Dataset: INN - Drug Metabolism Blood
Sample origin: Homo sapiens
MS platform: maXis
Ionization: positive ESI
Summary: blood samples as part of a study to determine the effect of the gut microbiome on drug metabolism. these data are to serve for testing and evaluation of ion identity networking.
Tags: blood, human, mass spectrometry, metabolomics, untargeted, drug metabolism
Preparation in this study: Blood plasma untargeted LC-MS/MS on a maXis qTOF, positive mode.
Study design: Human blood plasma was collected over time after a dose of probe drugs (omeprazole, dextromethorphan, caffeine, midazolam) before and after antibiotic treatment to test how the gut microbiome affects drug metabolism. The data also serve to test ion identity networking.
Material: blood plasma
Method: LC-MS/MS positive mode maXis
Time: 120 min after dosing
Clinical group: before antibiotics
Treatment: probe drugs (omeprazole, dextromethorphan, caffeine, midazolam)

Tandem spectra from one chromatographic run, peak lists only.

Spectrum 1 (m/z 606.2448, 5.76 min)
m/z 264.1208; I 80 | m/z 277.1318; I 176 | m/z 278.1353; I 79 | m/z 307.1081; I 98 | m/z 308.1144; I 90 | m/z 309.1223; I 999 | m/z 310.1264; I 155 | m/z 321.1225; I 488
m/z 533.2165; I 89 | m/z 606.2424; I 840

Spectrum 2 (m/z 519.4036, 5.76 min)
m/z 237.1463; I 189 | m/z 239.1621; I 430 | m/z 240.1695; I 109 | m/z 293.2087; I 76 | m/z 303.2299; I 186 | m/z 304.2313; I 106 | m/z 321.2435; I 106 | m/z 517.3301; I 71
m/z 517.3859; I 451 | m/z 519.4037; I 999

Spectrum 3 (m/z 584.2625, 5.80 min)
m/z 227.1181; I 24 | m/z 286.1317; I 229 | m/z 287.1346; I 46 | m/z 297.1236; I 45 | m/z 299.1396; I 999 | m/z 300.1432; I 176 | m/z 301.1443; I 21 | m/z 582.2460; I 25
m/z 584.2627; I 451

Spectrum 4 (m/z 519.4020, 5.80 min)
m/z 237.1459; I 40 | m/z 239.1619; I 999 | m/z 240.1661; I 118 | m/z 303.2302; I 185 | m/z 304.2339; I 38 | m/z 321.2415; I 21 | m/z 517.3851; I 35 | m/z 519.4035; I 598

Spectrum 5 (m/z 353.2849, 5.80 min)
m/z 77.0219; I 79 | m/z 103.0546; I 158 | m/z 115.9606; I 79 | m/z 131.0871; I 93 | m/z 163.0341; I 84 | m/z 167.1385; I 91 | m/z 267.2149; I 79 | m/z 331.3098; I 309
m/z 332.3130; I 199 | m/z 353.2854; I 999

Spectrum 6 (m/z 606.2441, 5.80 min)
m/z 264.1198; I 64 | m/z 277.1301; I 122 | m/z 308.1141; I 212 | m/z 309.1234; I 770 | m/z 310.1284; I 76 | m/z 321.1218; I 331 | m/z 322.1243; I 81 | m/z 560.2433; I 59
m/z 561.2456; I 60 | m/z 606.2474; I 999

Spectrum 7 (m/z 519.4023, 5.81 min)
m/z 239.1634; I 999 | m/z 240.1664; I 139 | m/z 303.2321; I 192 | m/z 304.2338; I 65 | m/z 517.3883; I 52 | m/z 519.4023; I 866

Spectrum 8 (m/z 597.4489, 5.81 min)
m/z 279.2372; I 127 | m/z 391.3592; I 111 | m/z 405.3686; I 94 | m/z 435.3482; I 122 | m/z 541.4655; I 78 | m/z 559.4677; I 169 | m/z 577.4825; I 187 | m/z 594.4950; I 92
m/z 595.4354; I 843 | m/z 597.4526; I 999

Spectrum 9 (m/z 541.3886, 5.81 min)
m/z 245.1574; I 146 | m/z 261.1446; I 999 | m/z 262.1417; I 165 | m/z 311.2950; I 216 | m/z 317.2060; I 104 | m/z 319.2268; I 168 | m/z 325.2104; I 150 | m/z 327.2158; I 108
m/z 539.2932; I 157 | m/z 541.3958; I 293

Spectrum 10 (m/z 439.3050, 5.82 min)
m/z 216.9288; I 53 | m/z 224.0704; I 92 | m/z 262.2220; I 53 | m/z 271.1140; I 55 | m/z 273.2477; I 67 | m/z 341.3170; I 58 | m/z 436.8102; I 57 | m/z 437.1944; I 999
m/z 437.3503; I 85 | m/z 439.3046; I 611

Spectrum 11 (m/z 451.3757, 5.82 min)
m/z 182.1674; I 68 | m/z 211.2467; I 50 | m/z 215.8670; I 52 | m/z 307.1217; I 47 | m/z 312.1421; I 52 | m/z 341.2368; I 52 | m/z 405.6986; I 71 | m/z 436.4092; I 52
m/z 448.3724; I 52 | m/z 451.3798; I 999

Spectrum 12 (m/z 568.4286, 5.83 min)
m/z 209.1290; I 272 | m/z 282.2789; I 230 | m/z 319.2225; I 208 | m/z 320.2477; I 225 | m/z 338.2647; I 289 | m/z 476.3582; I 233 | m/z 533.4584; I 203 | m/z 565.5739; I 333
m/z 566.4158; I 261 | m/z 568.4286; I 999

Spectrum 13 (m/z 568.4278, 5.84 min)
m/z 145.1013; I 202 | m/z 157.1005; I 109 | m/z 201.1665; I 133 | m/z 477.3670; I 199 | m/z 533.4556; I 123 | m/z 549.4391; I 117 | m/z 565.4332; I 133 | m/z 565.5608; I 172
m/z 566.5656; I 182 | m/z 568.4277; I 999

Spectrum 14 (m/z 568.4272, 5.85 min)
m/z 119.0851; I 265 | m/z 121.1016; I 248 | m/z 145.0994; I 348 | m/z 209.1337; I 380 | m/z 338.2567; I 236 | m/z 476.3676; I 483 | m/z 533.4575; I 218 | m/z 565.5789; I 233
m/z 566.5646; I 286 | m/z 568.4263; I 999

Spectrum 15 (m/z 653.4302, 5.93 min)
m/z 161.1343; I 143 | m/z 246.1243; I 156 | m/z 281.2461; I 290 | m/z 373.1914; I 267 | m/z 388.2099; I 150 | m/z 389.1836; I 207 | m/z 391.1994; I 999 | m/z 392.1997; I 267
m/z 393.1976; I 280 | m/z 615.4487; I 191

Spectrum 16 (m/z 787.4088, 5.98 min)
m/z 184.0740; I 701 | m/z 187.0831; I 62 | m/z 395.2366; I 67 | m/z 461.6611; I 58 | m/z 475.3750; I 62 | m/z 530.4851; I 65 | m/z 617.4662; I 87 | m/z 619.4160; I 64
m/z 619.4875; I 999 | m/z 620.4905; I 442

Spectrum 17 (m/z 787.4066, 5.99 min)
m/z 184.0718; I 370 | m/z 263.0456; I 64 | m/z 284.8179; I 145 | m/z 339.2492; I 56 | m/z 617.4910; I 163 | m/z 618.4827; I 97 | m/z 619.3820; I 87 | m/z 619.4897; I 999
m/z 620.4944; I 282 | m/z 621.4998; I 163

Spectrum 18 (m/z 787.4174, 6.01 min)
m/z 80.9498; I 83 | m/z 86.0979; I 85 | m/z 184.0736; I 968 | m/z 339.2545; I 204 | m/z 507.6762; I 76 | m/z 595.3273; I 83 | m/z 617.4731; I 89 | m/z 619.4933; I 999
m/z 620.4896; I 190 | m/z 621.5012; I 132

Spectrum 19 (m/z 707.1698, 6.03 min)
m/z 190.8757; I 78 | m/z 283.0563; I 80 | m/z 404.7441; I 71 | m/z 415.1744; I 78 | m/z 434.0880; I 67 | m/z 539.0568; I 67 | m/z 550.8543; I 76 | m/z 555.9586; I 72
m/z 704.5037; I 110 | m/z 707.1652; I 999

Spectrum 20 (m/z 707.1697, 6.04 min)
m/z 223.0680; I 40 | m/z 267.0021; I 58 | m/z 356.0753; I 49 | m/z 359.0310; I 41 | m/z 361.0336; I 50 | m/z 371.1054; I 74 | m/z 372.1082; I 46 | m/z 373.0973; I 51
m/z 431.0916; I 44 | m/z 707.1707; I 999

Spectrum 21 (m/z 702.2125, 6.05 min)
m/z 223.0613; I 190 | m/z 281.0488; I 221 | m/z 297.0809; I 264 | m/z 299.0624; I 233 | m/z 355.0712; I 999 | m/z 356.0768; I 275 | m/z 371.1019; I 411 | m/z 372.1051; I 239
m/z 429.0890; I 322 | m/z 445.1195; I 250

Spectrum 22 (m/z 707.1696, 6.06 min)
m/z 223.0898; I 28 | m/z 282.0685; I 28 | m/z 355.0637; I 28 | m/z 372.0978; I 77 | m/z 373.1080; I 33 | m/z 431.0908; I 36 | m/z 445.1360; I 31 | m/z 447.1305; I 40
m/z 673.4109; I 25 | m/z 707.1660; I 999

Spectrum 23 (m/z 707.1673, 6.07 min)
m/z 82.9396; I 35 | m/z 190.9022; I 36 | m/z 299.0927; I 42 | m/z 342.7669; I 32 | m/z 356.0759; I 40 | m/z 373.0934; I 33 | m/z 431.0968; I 33 | m/z 521.2203; I 40
m/z 705.4790; I 37 | m/z 707.1688; I 999

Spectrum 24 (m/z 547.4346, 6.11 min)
m/z 133.0744; I 460 | m/z 157.0204; I 460 | m/z 157.1027; I 815 | m/z 281.2949; I 486 | m/z 289.2514; I 486 | m/z 298.3426; I 460 | m/z 410.7890; I 486 | m/z 531.4620; I 473
m/z 545.4118; I 999 | m/z 547.4333; I 868

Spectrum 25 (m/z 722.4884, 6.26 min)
m/z 184.8908; I 35 | m/z 471.2899; I 30 | m/z 551.3265; I 59 | m/z 607.3989; I 112 | m/z 608.4133; I 44 | m/z 663.4480; I 134 | m/z 664.4574; I 34 | m/z 685.4352; I 999
m/z 685.6844; I 26 | m/z 686.4371; I 209

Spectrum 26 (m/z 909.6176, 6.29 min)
m/z 124.0890; I 447 | m/z 223.8038; I 87 | m/z 247.1682; I 999 | m/z 247.2056; I 87 | m/z 248.1722; I 215 | m/z 625.4808; I 87 | m/z 677.7830; I 92 | m/z 685.4196; I 96
m/z 742.4208; I 112 | m/z 867.2990; I 137

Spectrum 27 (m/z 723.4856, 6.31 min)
m/z 495.2646; I 37 | m/z 607.3926; I 42 | m/z 608.3954; I 25 | m/z 663.4539; I 126 | m/z 664.4567; I 77 | m/z 685.3021; I 24 | m/z 685.4343; I 999 | m/z 686.4410; I 352
m/z 687.4405; I 72

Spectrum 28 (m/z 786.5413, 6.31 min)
m/z 123.0900; I 114 | m/z 124.0849; I 996 | m/z 126.0837; I 118 | m/z 184.0746; I 999 | m/z 284.8250; I 328 | m/z 344.7795; I 130 | m/z 452.7284; I 167 | m/z 619.5065; I 121
m/z 663.4500; I 350 | m/z 706.4478; I 114

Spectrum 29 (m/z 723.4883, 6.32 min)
m/z 495.2675; I 50 | m/z 551.3339; I 21 | m/z 607.3923; I 20 | m/z 663.4545; I 116 | m/z 664.4566; I 81 | m/z 685.4366; I 999 | m/z 686.4399; I 380 | m/z 687.4457; I 80

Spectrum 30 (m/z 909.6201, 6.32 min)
m/z 124.0878; I 378 | m/z 207.1454; I 106 | m/z 247.1668; I 999 | m/z 248.1459; I 103 | m/z 248.1728; I 110 | m/z 270.8734; I 110 | m/z 344.7760; I 120 | m/z 518.6308; I 106
m/z 685.4216; I 131 | m/z 907.5771; I 136
